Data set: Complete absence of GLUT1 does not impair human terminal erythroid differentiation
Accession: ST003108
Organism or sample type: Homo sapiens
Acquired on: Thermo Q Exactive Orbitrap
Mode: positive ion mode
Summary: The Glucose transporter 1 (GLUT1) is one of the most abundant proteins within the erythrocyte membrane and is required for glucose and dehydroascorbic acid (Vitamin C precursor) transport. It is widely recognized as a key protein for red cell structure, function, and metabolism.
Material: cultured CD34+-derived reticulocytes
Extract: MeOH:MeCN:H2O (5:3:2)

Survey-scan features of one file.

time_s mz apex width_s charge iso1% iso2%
88 119.0857 8.8e3 5 - - -
88 402.1301 8.8e3 2 - - -
88 122.0603 8.1e3 9 - - -
89 99.0142 3.9e4 11 - - -
89 145.0352 1.3e4 49 - - -
89 280.1622 1.0e4 38 - - -
89 255.2316 2.7e4 59 - - -
89 161.0028 1.5e4 41 - - -
89 171.1379 1.5e4 57 - - -
89 149.9528 1.0e4 18 - - -
89 197.0596 1.0e4 41 - - -
89 213.1847 9.4e3 15 - - -
89 113.0907 7.9e3 4 - - -
90 614.7763 3.4e4 14 - - -
90 667.1758 1.3e4 34 - - -
90 742.1952 1.3e4 48 - - -
90 157.9738 1.2e4 30 - - -
90 111.0099 9.0e3 6 - - -
90 322.0768 7.7e3 5 - - -
90 83.0223 1.1e4 28 - - -
90 145.0496 9.6e3 12 - - -
90 131.0703 7.8e3 7 - - -
91 112.0873 1.3e5 62 - - -
91 239.1058 1.4e4 47 - - -
91 151.1480 8.2e3 8 - - -
91 632.8056 7.7e3 5 - - -
92 213.1484 6.9e3 8 - - -
92 313.2733 7.4e3 9 - - -
93 631.8028 5.0e4 14 - - -
93 143.0339 2.8e4 61 - - -
93 156.0421 1.8e4 21 - - -
93 595.1357 1.5e4 52 1 52 -
93 371.1009 1.1e5 68 - - -
93 445.1197 3.4e4 63 - - -
93 167.1430 2.1e4 60 - - -
93 89.9405 2.0e4 52 - - -
93 554.1756 1.7e4 52 - - -
93 190.9929 1.7e4 44 - - -
93 150.0267 1.7e4 56 - - -
93 205.0859 1.5e4 53 - - -
93 229.1797 1.1e4 12 - - -
93 184.0577 1.0e4 14 - - -
93 174.1124 8.5e3 11 - - -
93 186.1852 8.4e3 6 - - -
93 177.0644 8.3e3 10 - - -
93 630.1920 8.1e3 5 - - -
93 74.0690 8.1e3 13 - - -
93 97.0766 7.4e3 3 - - -
94 162.9981 1.2e5 44 - - -
94 275.1063 6.9e4 65 1 22 -
94 116.9665 5.4e4 44 - - -
94 273.0907 4.4e4 63 - - -
94 137.9869 3.5e4 42 - - -
94 112.9562 2.3e4 55 - - -
94 225.0602 1.7e4 56 - - -
94 237.2211 1.5e4 57 - - -
94 628.1941 1.4e4 47 - - -
94 213.9225 1.4e4 42 - - -
94 96.9615 1.4e4 48 - - -
94 145.1043 1.4e4 52 - - -
94 758.2209 1.3e4 49 - - -
94 130.1228 1.3e4 51 - - -
94 331.2839 1.1e4 35 - - -
94 472.0003 9.3e3 24 - - -
94 181.0829 9.3e3 8 - - -
94 184.1445 9.2e3 18 - - -
94 180.9897 8.8e3 3 - - -
94 703.2135 8.4e3 13 - - -
94 183.1379 8.0e3 17 - - -
94 165.0911 7.6e3 5 - - -
94 167.9771 4.8e4 43 - - -
94 125.0235 3.9e4 18 - - -
94 167.0554 2.8e4 55 - - -
94 126.9556 1.5e4 51 - - -
94 610.1837 1.4e4 48 - - -
94 146.9612 1.2e4 46 - - -
94 301.4738 1.1e4 19 - - -
94 430.0413 1.0e4 3 - - -
94 198.0970 9.5e3 3 - - -
94 384.9669 8.4e3 7 - - -
94 137.0596 8.4e3 8 - - -
94 112.0397 7.7e3 7 - - -
94 159.9458 7.7e3 5 - - -
94 172.1695 7.1e3 4 - - -
95 243.0263 2.6e4 35 - - -
95 140.9821 2.5e4 40 - - -
95 536.1650 2.1e4 55 1 55 -
95 298.0814 1.3e4 48 - - -
95 225.0428 1.3e4 49 - - -
95 520.1390 9.0e3 34 - - -
95 556.1729 7.9e3 7 - - -
95 82.9456 7.8e3 9 - - -
95 134.0448 7.1e3 6 - - -
95 222.1124 2.4e5 56 1 14 -
95 223.0635 1.4e5 67 - - -
95 362.9848 3.3e4 36 - - -
95 606.9193 2.1e4 32 - - -
95 208.9436 1.5e4 38 - - -
95 593.1572 1.1e4 40 - - -
95 759.2214 1.1e4 16 1 57 -
95 269.2836 1.0e4 18 - - -
95 70.0741 7.9e3 7 - - -
95 119.0858 7.2e3 6 - - -
95 211.1328 6.5e3 5 - - -
96 130.9665 1.6e5 50 - - -
96 148.9770 5.2e4 49 - - -
96 444.0313 1.0e4 8 - - -
96 124.0588 9.1e3 12 - - -
96 238.1293 7.5e3 3 - - -
96 322.9924 8.7e4 36 - - -
96 340.5590 1.9e4 7 - - -
96 152.0473 1.0e4 22 - - -
96 578.9245 9.5e3 22 - - -
96 269.2108 9.5e3 12 - - -
97 280.9603 9.3e3 8 - - -
98 224.1280 2.1e5 15 1 12 -
98 341.0030 3.9e4 35 - - -
98 135.9454 3.3e4 47 - - -
98 99.0141 3.2e4 4 - - -
98 140.9947 3.1e4 54 - - -
98 333.5692 2.2e4 2 - - -
98 238.1072 2.2e4 8 - - -
98 289.9658 1.6e4 26 - - -
98 307.5846 1.2e4 4 - - -
98 210.9327 8.5e3 3 - - -
98 158.1540 7.1e4 4 - - -
98 156.9660 2.9e4 49 - - -
98 182.1176 1.9e4 5 - - -
98 88.1128 1.7e4 6 - - -
98 204.1231 8.5e3 3 - - -
98 238.9276 8.3e3 6 - - -
99 118.9676 1.6e4 19 - - -
99 139.0502 1.5e4 10 - - -
99 117.9801 1.1e4 5 - - -
99 184.9608 1.0e4 10 - - -
99 103.0395 9.9e3 7 - - -
99 128.9509 2.3e5 56 - - -
99 186.9562 1.2e5 47 - - -
99 102.1282 7.6e4 5 - - -
99 200.9723 5.2e4 55 - - -
99 234.0972 3.4e4 5 - - -
99 176.9718 3.3e4 45 - - -
99 114.9718 2.8e4 57 - - -
99 117.9351 2.6e4 49 - - -
99 145.9544 2.3e4 32 - - -
99 164.9205 2.2e4 16 - - -
99 322.0766 1.8e4 5 - - -
99 140.9617 1.8e4 7 - - -
99 107.0496 1.7e4 49 - - -
99 145.9297 1.6e4 46 - - -
99 142.9386 1.5e4 13 - - -
99 215.0162 1.2e4 6 - - -
99 87.5064 1.2e4 3 - - -
99 159.9619 1.1e4 39 - - -
100 210.1124 1.2e5 2 - - -
100 131.9743 7.6e4 54 - - -
100 163.9402 3.3e4 46 - - -
100 236.9384 2.3e4 39 - - -
100 161.9695 2.2e4 37 - - -
100 97.0101 1.1e4 5 - - -
100 247.1664 2.4e5 2 - - -
100 424.1743 1.8e5 2 - - -
100 438.5851 1.4e5 1 - - -
100 173.0783 9.7e4 2 - - -
100 208.1332 4.0e4 3 - - -
100 132.1020 3.8e4 4 - - -
100 116.1437 3.5e4 2 - - -
101 116.0710 2.3e5 5 - - -
101 192.1595 2.2e5 2 - - -
101 220.1179 1.7e5 2 - - -
101 438.1538 1.5e5 2 - - -
101 302.1960 1.1e5 2 - - -
101 212.1492 1.1e5 2 - - -
101 233.0785 1.0e5 2 - - -
101 184.0580 1.0e5 4 - - -
101 230.1400 9.9e4 2 - - -
101 187.0939 8.1e4 10 - - -
101 206.1388 6.4e4 1 - - -
101 233.1495 6.3e4 2 - - -
101 236.1280 5.7e4 2 - - -
101 162.0761 5.3e4 4 - - -
101 107.0707 3.7e4 2 - - -
101 614.7763 3.6e4 3 - - -
101 165.1130 2.7e4 3 - - -
101 636.7585 2.3e4 2 - - -
101 137.9642 2.3e4 55 - - -
101 447.1542 2.5e5 2 - - -
101 232.1542 1.8e5 2 - - -
101 406.1640 1.7e5 2 - - -
101 82.5378 1.6e5 55 - - -
101 445.1383 1.0e5 2 - - -
101 231.0839 8.3e4 2 - - -
101 253.1182 4.2e4 2 - - -
101 392.1482 4.2e4 3 - - -
101 166.0864 4.0e4 3 - - -
101 120.0811 3.8e4 2 - - -
101 250.1436 3.4e4 2 - - -
101 436.1744 2.9e4 2 - - -
102 89.0604 2.0e5 3 - - -
102 77.9996 1.4e5 7 - - -
